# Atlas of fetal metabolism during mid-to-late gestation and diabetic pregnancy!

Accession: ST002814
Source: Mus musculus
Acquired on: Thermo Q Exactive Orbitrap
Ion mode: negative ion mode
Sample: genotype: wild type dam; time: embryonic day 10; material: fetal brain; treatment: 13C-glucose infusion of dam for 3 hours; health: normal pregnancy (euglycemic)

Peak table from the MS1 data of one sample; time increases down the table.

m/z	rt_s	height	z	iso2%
380.9878	340	1.3e5	-	-
450.9789	340	1.2e5	-	-
191.0258	340	5.9e4	-	-
375.0214	340	5.2e4	-	-
190.9882	340	4.3e4	-	-
435.0882	340	3.5e4	-	-
116.0737	340	3.5e4	-	-
379.9915	340	3.5e4	-	-
129.0218	340	2.8e4	-	-
326.9830	340	2.4e4	-	-
286.9908	340	2.1e4	-	-
402.1062	340	2.0e4	-	-
305.0011	340	2.0e4	-	-
402.9696	340	2.0e4	-	-
351.0708	340	1.9e4	-	-
269.2480	340	1.3e4	-	-
425.1039	343	9.4e4	-	-
173.0554	343	8.6e4	-	-
371.9734	343	7.4e4	-	-
190.9471	343	6.7e4	-	-
364.9840	343	5.4e4	-	-
215.0551	343	4.8e4	-	-
116.0367	343	4.6e4	-	-
128.9781	343	3.3e4	-	-
295.9939	343	3.3e4	-	-
122.9743	343	3.1e4	-	-
150.0408	343	2.9e4	-	-
105.0542	343	2.7e4	-	-
125.8987	343	2.7e4	-	-
191.0546	343	2.6e4	-	-
450.9469	343	2.5e4	-	-
412.1084	343	2.4e4	-	-
432.1061	343	2.2e4	-	-
236.1730	343	1.2e4	-	-
233.0770	346	1.9e5	1	-
376.1174	346	1.8e5	1	-
187.0963	346	1.8e5	1	-
191.0113	346	5.5e4	-	-
387.0799	346	3.6e4	-	-
217.0709	346	3.6e4	-	-
377.1408	346	2.7e4	-	-
279.0978	346	2.1e4	-	-
185.0558	346	1.7e4	-	-
125.0342	346	1.7e4	-	-
156.9419	346	1.5e4	-	-
206.0457	350	9.9e4	-	-
143.0448	350	8.6e4	-	-
480.1389	350	7.9e4	-	-
239.5659	350	6.1e4	-	-
174.9766	350	5.0e4	-	-
364.0828	350	4.1e4	-	-
140.9849	350	2.3e4	-	-
166.9561	350	2.1e4	-	-
220.9354	350	1.9e4	-	-
365.1214	350	1.8e4	-	-
157.0606	350	1.4e4	-	-
168.0766	353	1.9e5	1	-
182.8989	353	9.3e4	-	-
250.0359	353	9.2e4	-	-
326.9601	353	7.5e4	-	-
165.0755	353	7.2e4	-	-
183.0304	353	6.8e4	-	-
122.9661	353	5.8e4	-	-
184.9668	353	5.0e4	-	-
784.1481	353	4.2e4	1	-
192.0868	353	4.1e4	-	-
390.9802	353	3.9e4	-	-
296.0729	353	3.9e4	-	-
151.0247	353	3.8e4	-	-
298.9128	353	3.7e4	-	-
345.0217	353	3.6e4	-	-
134.9717	353	3.5e4	-	-
172.0453	353	3.3e4	-	-
194.9391	353	2.4e4	-	-
152.0009	353	2.2e4	-	-
188.9383	353	2.0e4	-	-
290.0285	353	2.0e4	-	-
470.0075	353	1.9e4	-	-
272.0181	353	1.7e4	-	-
275.9346	353	1.7e4	-	-
251.0029	353	1.4e4	-	-
187.1076	356	1.1e5	-	-
254.0146	356	1.0e5	-	-
114.0222	356	7.6e4	-	-
288.0207	356	5.7e4	-	-
114.0677	356	4.5e4	-	-
154.0471	356	4.0e4	-	-
175.0715	356	2.5e4	-	-
238.0300	356	2.4e4	-	-
210.0428	356	2.4e4	-	-
114.0379	356	2.2e4	-	-
165.9966	356	2.2e4	-	-
188.0232	356	2.1e4	-	-
251.1006	356	2.1e4	-	-
215.0463	356	1.9e4	-	-
114.0492	356	1.9e4	-	-
171.0400	356	1.9e4	-	-
94.9823	356	1.5e4	-	-
221.0592	356	1.1e4	-	-
179.0338	359	1.9e5	1	-
105.0179	359	1.7e5	-	-
149.0441	359	1.4e5	-	-
194.9047	359	1.3e5	-	-
116.9271	359	9.5e4	-	-
154.9460	359	8.1e4	-	-
171.0763	359	6.0e4	-	-
235.9528	359	5.6e4	-	-
215.0916	359	5.6e4	-	-
174.9535	359	3.5e4	-	-
342.0419	359	3.4e4	-	-
317.1108	359	3.1e4	-	-
632.1717	359	2.5e4	-	-
236.0040	359	2.5e4	-	-
193.0496	359	2.3e4	-	-
177.0395	359	2.1e4	-	-
225.0543	359	2.1e4	-	-
117.0663	359	2.1e4	-	-
228.9926	359	2.1e4	-	-
283.0777	359	2.0e4	-	-
257.9239	359	1.8e4	-	-
115.0509	359	1.8e4	-	-
335.9014	359	1.6e4	-	-
123.9451	359	1.5e4	-	-
342.1332	359	1.4e4	-	-
164.0340	359	1.2e4	-	-
391.1535	362	2.6e5	1	-
383.1215	362	2.5e5	1	-
212.0223	362	8.2e4	-	-
242.0402	362	7.9e4	-	-
140.0703	362	6.8e4	-	-
413.1353	362	5.7e4	-	-
173.9564	362	5.6e4	-	-
143.0336	362	5.2e4	-	-
114.0410	362	4.5e4	-	-
282.0837	362	4.3e4	-	-
305.0106	362	3.8e4	-	-
405.1033	362	3.4e4	-	-
411.0886	362	3.4e4	-	-
208.9337	362	3.2e4	-	-
218.0214	362	2.9e4	-	-
420.1434	362	2.6e4	-	-
406.9011	362	2.5e4	-	-
114.0581	362	2.4e4	-	-
137.9853	362	2.3e4	-	-
429.1500	362	2.1e4	-	-
308.0120	362	2.0e4	-	-
185.0443	362	1.5e4	-	-
236.0233	362	1.5e4	-	-
138.9861	362	1.5e4	-	-
232.0641	362	1.2e4	-	-
151.0598	365	2.6e5	1	-
131.0448	365	1.2e5	-	-
88.0389	365	1.1e5	-	-
182.9960	365	4.4e4	-	-
114.0504	365	4.4e4	-	-
372.0928	365	4.4e4	-	-
343.0625	365	4.4e4	-	-
399.0952	365	3.7e4	-	-
222.0432	365	3.7e4	-	-
205.0817	365	3.3e4	-	-
94.9547	365	2.6e4	-	-
276.0539	365	2.6e4	-	-
358.1068	365	2.4e4	-	-
184.9513	365	2.4e4	-	-
333.0116	365	2.1e4	-	-
312.1195	365	1.8e4	-	-
401.1553	365	1.8e4	-	-
223.0714	365	1.5e4	-	-
246.1088	365	1.4e4	-	-
360.1418	365	1.4e4	-	-
277.0857	369	1.3e5	1	-
334.9906	369	8.7e4	-	-
363.1528	369	8.0e4	-	-
339.1914	369	5.8e4	-	-
141.0655	369	4.3e4	-	-
145.0605	369	3.8e4	-	-
552.2581	369	3.4e4	-	-
522.2441	369	3.3e4	-	-
336.0594	369	2.8e4	-	-
544.2266	369	2.7e4	-	-
163.0387	369	2.4e4	-	-
333.9945	369	2.4e4	-	-
304.0795	369	2.3e4	-	-
142.9969	369	2.2e4	-	-
180.0921	369	2.2e4	-	-
114.0183	369	2.2e4	-	-
162.0394	369	2.0e4	-	-
178.0534	369	2.0e4	-	-
112.0389	369	2.0e4	-	-
310.1290	369	1.9e4	-	-
94.9816	369	1.2e4	-	-
252.1082	372	1.7e5	1	-
229.0473	372	1.6e5	-	-
348.0862	372	1.3e5	1	19
159.0762	372	5.1e4	-	-
502.2757	372	4.9e4	-	-
120.0652	372	4.4e4	-	-
295.0833	372	3.1e4	-	-
114.0425	372	2.9e4	-	-
369.0977	372	2.8e4	-	-
524.2580	372	2.8e4	-	-
362.0768	372	2.6e4	-	-
174.0762	372	2.4e4	-	-
325.1431	372	2.4e4	-	-
125.8985	372	2.2e4	-	-
361.1734	372	2.2e4	-	-
143.9143	372	2.1e4	-	-
182.9765	372	1.9e4	-	-
201.0868	372	1.9e4	-	-
244.1182	372	1.7e4	-	-
241.0935	372	1.5e4	-	-
185.1171	372	1.5e4	-	-
135.0064	372	1.4e4	-	-
80.0103	372	1.2e4	-	-
269.2481	372	1.1e4	-	-
260.1285	372	1.1e4	-	-
417.1505	375	1.2e5	1	-
99.0437	375	1.0e5	-	-
135.0712	375	6.7e4	-	-
135.0126	375	4.9e4	-	-
436.1213	375	4.1e4	-	-
135.0226	375	3.9e4	-	-
178.1074	375	3.4e4	-	-
135.0336	375	3.2e4	-	-
356.1190	375	2.5e4	-	-
193.0707	375	2.0e4	-	-
101.0341	375	1.9e4	-	-
169.0492	375	1.7e4	-	-
361.1245	375	1.6e4	-	-
164.9539	375	1.6e4	-	-
139.0364	375	1.4e4	-	-
220.1181	378	2.5e5	1	-
141.0155	378	1.4e5	-	-
138.0386	378	1.4e5	-	-
262.1290	378	1.3e5	1	-
158.1173	378	1.3e5	-	-
73.0281	378	1.2e5	-	-
185.0055	378	1.1e5	-	-
132.0288	378	1.0e5	-	-
327.1587	378	9.9e4	-	-
203.1027	378	7.2e4	-	-
160.0966	378	6.9e4	-	-
135.0457	378	6.3e4	-	-
225.0370	378	6.2e4	-	-
383.2026	378	5.6e4	-	-
338.0032	378	5.4e4	-	-
83.0124	378	5.4e4	-	-
157.0129	378	5.3e4	-	-
544.3074	378	4.0e4	-	-
206.1022	378	3.6e4	-	-
381.2231	378	3.5e4	-	-
365.0939	378	3.4e4	-	-
205.0705	378	3.2e4	-	-
204.0868	378	3.0e4	-	-
356.0647	378	2.5e4	-	-
160.0601	378	2.2e4	-	-
201.1235	378	2.2e4	-	-
542.3277	378	2.2e4	-	-
309.0457	378	2.0e4	-	-
94.9699	378	2.0e4	-	-
256.0852	378	1.8e4	-	-
209.0658	378	1.6e4	-	-
410.1770	381	2.2e5	-	-
362.1020	381	1.9e5	1	-
401.1225	381	1.3e5	-	-
245.1135	381	1.1e5	-	-
96.9760	381	7.8e4	-	-
347.0575	381	7.4e4	-	-
406.1820	381	6.2e4	-	-
159.0398	381	3.1e4	-	-
290.0681	381	3.1e4	-	-
365.1192	381	2.9e4	-	-
160.0233	381	2.6e4	-	-
207.0651	381	2.3e4	-	-
334.1975	381	2.2e4	-	-
144.1017	381	2.1e4	-	-
304.1007	381	2.1e4	-	-
345.1033	381	1.9e4	-	-
420.0252	381	1.8e4	-	-
232.0931	381	1.7e4	-	-
252.0653	381	1.6e4	-	-
111.0185	384	1.8e5	-	-
327.0560	384	1.4e5	1	-
299.0726	384	8.1e4	-	-
383.1129	384	5.5e4	1	-
428.1032	384	5.1e4	-	-
155.9924	384	5.1e4	-	-
211.0384	384	4.4e4	-	-
315.0924	384	4.4e4	-	-
195.0738	384	4.1e4	-	-
224.9983	384	4.0e4	-	-
218.0662	384	3.7e4	-	-
474.2079	384	3.0e4	-	-
158.0446	384	2.6e4	-	-
130.0132	384	2.3e4	-	-
174.9912	384	2.2e4	-	-
74.9924	384	2.1e4	-	-
323.0784	384	2.0e4	-	-
97.0257	384	2.0e4	-	-
173.1170	384	1.9e4	-	-
178.9021	384	1.1e4	-	-
103.0023	387	1.2e5	-	-
133.0129	387	5.8e4	-	-
190.0133	387	4.3e4	-	-
400.1087	387	3.8e4	-	-
94.9916	387	2.9e4	-	-
166.0765	387	2.1e4	-	-
112.9866	387	1.8e4	-	-
140.9767	387	1.8e4	-	-
253.0923	387	1.7e4	-	-
175.0237	387	1.7e4	-	-
290.0607	387	1.6e4	-	-
173.0808	391	1.6e5	-	-
308.9944	391	1.4e5	-	-
90.9699	391	8.0e4	-	-
191.0550	391	2.7e4	-	-
156.9419	391	2.5e4	-	-
125.8988	391	2.4e4	-	-
336.9888	391	2.4e4	-	-
184.9306	391	2.1e4	-	-
223.0237	391	2.1e4	-	-
134.9597	391	1.9e4	-	-
140.9642	391	1.8e4	-	-
355.0511	391	1.7e4	-	-
197.0210	394	2.7e5	-	-
255.8216	394	1.1e5	-	-
191.0336	394	1.1e5	-	-
207.0288	394	1.0e5	-	-
303.0576	394	8.6e4	-	-
147.0438	394	4.0e4	-	-
182.9797	394	1.7e4	-	-
211.0003	397	2.6e5	-	-
196.0734	397	1.3e5	-	-
260.9796	397	1.0e5	-	-
140.9179	397	1.0e5	-	-
258.9818	397	1.0e5	-	-
142.9158	397	9.4e4	-	-
198.0705	397	5.5e4	-	-
279.0520	397	2.2e4	-	-
262.9953	400	2.7e5	-	-
260.9974	400	2.4e5	-	-
205.0367	400	1.9e5	-	-
149.0442	400	1.8e5	-	-
189.0030	400	1.6e5	-	-
96.9773	400	1.3e5	-	-
201.8010	400	1.2e5	-	-
330.8606	400	9.4e4	-	-
332.8585	400	8.7e4	-	-
378.0967	400	6.8e4	-	-
135.0694	400	6.4e4	-	-
135.0103	400	5.7e4	-	-
169.8327	400	5.3e4	-	-
203.0916	400	4.8e4	-	-
268.9011	400	4.7e4	-	-
181.0707	404	2.2e5	1	-
411.0817	404	2.1e5	1	-
232.9238	404	2.0e5	-	-
211.9302	404	1.9e5	-	-
287.9112	404	1.4e5	-	-
201.0758	404	1.4e5	-	-
212.9274	404	1.3e5	-	-
132.9529	404	1.0e5	-	-
98.9711	404	9.2e4	-	-
269.0140	404	7.0e4	-	-
364.8883	404	6.5e4	-	-
316.9801	404	6.4e4	-	-
289.9080	404	5.5e4	-	-
292.0040	404	5.0e4	-	-
203.0551	404	4.9e4	-	-
238.0065	404	4.8e4	-	-
98.9527	404	4.4e4	-	-
259.0585	404	4.1e4	-	-
187.0907	404	3.1e4	-	-
161.0555	404	3.0e4	-	-
174.0395	404	2.4e4	-	-
311.9113	407	2.7e5	-	-
320.0914	407	2.5e5	1	-
181.0277	407	2.2e5	-	-
304.0152	407	2.1e5	-	-
306.0121	407	1.7e5	-	-
239.0028	407	1.7e5	-	-
152.8823	407	1.6e5	-	-
336.8976	407	1.5e5	-	-
225.0646	407	1.2e5	-	-
390.8849	407	1.1e5	-	-
406.9014	407	9.6e4	-	-
282.1188	407	8.4e4	-	-
361.9737	407	8.3e4	-	-
140.8711	407	8.3e4	-	-
363.9706	407	8.2e4	-	-
284.0485	407	7.8e4	-	-
178.0709	407	7.5e4	-	-
220.0573	407	7.3e4	-	-
154.8794	407	5.8e4	-	-
420.1080	407	5.7e4	-	-
210.8411	407	5.6e4	-	-
334.9120	407	5.5e4	-	-
392.8817	407	5.3e4	-	-
290.0062	407	4.9e4	-	-
291.0652	407	4.8e4	-	-
